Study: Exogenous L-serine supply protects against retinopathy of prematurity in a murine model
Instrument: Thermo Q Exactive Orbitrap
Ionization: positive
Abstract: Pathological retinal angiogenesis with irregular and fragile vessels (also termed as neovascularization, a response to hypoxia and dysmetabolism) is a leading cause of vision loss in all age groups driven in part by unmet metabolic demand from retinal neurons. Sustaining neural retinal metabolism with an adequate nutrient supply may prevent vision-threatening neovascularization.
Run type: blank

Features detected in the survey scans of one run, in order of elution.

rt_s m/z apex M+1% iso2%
703 68.0500 9.8e3 - -
703 298.0513 7.0e3 - -
703 332.9513 6.8e3 - -
703 284.3301 6.2e3 - -
705 161.0915 2.6e4 - -
705 450.0173 2.2e4 - -
705 396.9147 8.7e3 - -
705 106.1026 8.6e3 - -
705 250.0852 6.3e3 - -
705 152.0701 6.0e3 - -
706 116.0019 1.1e4 - -
706 372.1490 7.8e3 - -
706 162.9285 7.7e3 - -
707 245.1123 1.1e4 - -
709 96.9576 1.2e4 - -
709 137.9835 6.9e3 - -
709 83.0496 6.6e3 - -
710 120.0475 4.8e4 - -
710 367.1487 1.4e4 - -
710 242.9718 1.3e4 - -
710 290.9631 9.0e3 - -
710 142.0496 8.7e3 - -
710 163.1090 7.9e3 - -
710 122.1055 7.6e3 - -
710 283.0440 7.5e3 - -
710 226.0908 6.2e3 - -
710 164.0663 5.9e3 - -
712 253.0073 3.4e4 - -
712 97.0287 3.2e4 - -
712 218.9356 1.4e4 - -
712 171.1122 7.5e3 - -
712 194.1016 6.8e3 - -
712 213.0150 6.1e3 - -
713 102.1279 5.1e4 - -
713 247.1077 3.9e4 - -
713 146.1171 1.9e4 - -
713 227.0629 1.5e4 - -
713 274.9892 1.4e4 - -
713 278.9021 1.3e4 - -
713 258.1091 1.0e4 - -
713 330.9846 9.3e3 - -
713 220.9899 7.7e3 - -
713 188.0546 7.6e3 - -
713 230.0950 7.6e3 - -
713 146.1648 7.3e3 - -
713 320.0820 7.3e3 - -
713 294.8761 7.2e3 - -
713 176.1023 7.2e3 - -
713 115.0753 6.4e3 - -
714 298.0998 3.6e4 - -
714 105.1024 7.9e3 - -
714 199.9845 6.9e3 - -
714 184.1802 6.1e3 - -
714 385.1768 5.9e3 - -
717 219.1332 6.5e3 - -
718 89.1077 2.4e4 - -
718 231.1443 1.7e4 - -
718 161.1837 1.1e4 - -
718 314.0737 1.1e4 - -
718 157.0796 6.4e3 - -
720 134.0183 8.7e3 - -
721 94.0623 1.8e4 - -
721 84.6836 1.8e4 - -
721 121.0315 1.1e4 - -
721 177.0871 7.3e3 - -
722 324.0580 3.9e4 - -
722 132.1859 2.5e4 - -
722 154.0580 2.1e4 - -
722 132.4993 2.0e4 - -
722 346.0398 1.9e4 - -
722 132.0219 1.9e4 - -
722 132.0529 1.9e4 - -
722 170.0319 1.5e4 - -
724 78.3582 2.5e4 - -
724 187.0297 2.2e4 - -
724 126.1276 2.2e4 - -
724 574.7745 1.8e4 - -
724 72.0557 1.6e4 - -
724 235.0242 1.5e4 - -
724 172.1689 1.4e4 - -
724 115.5388 1.4e4 - -
724 629.0517 1.4e4 - -
724 84.6396 1.0e4 - -
724 100.6462 9.3e3 - -
724 118.1226 8.2e3 - -
725 144.9496 4.4e4 - -
725 87.0791 4.2e4 - -
725 283.0178 3.3e4 - -
725 207.0134 3.2e4 - -
725 88.1125 3.0e4 - -
725 103.1232 2.7e4 - -
725 131.6552 2.6e4 - -
725 115.0502 2.6e4 - -
725 225.0528 2.3e4 - -
725 164.9295 2.2e4 - -
725 88.4591 2.1e4 - -
725 353.8394 1.7e4 - -
725 226.0489 1.7e4 - -
725 133.9975 1.7e4 - -
725 157.2603 1.6e4 - -
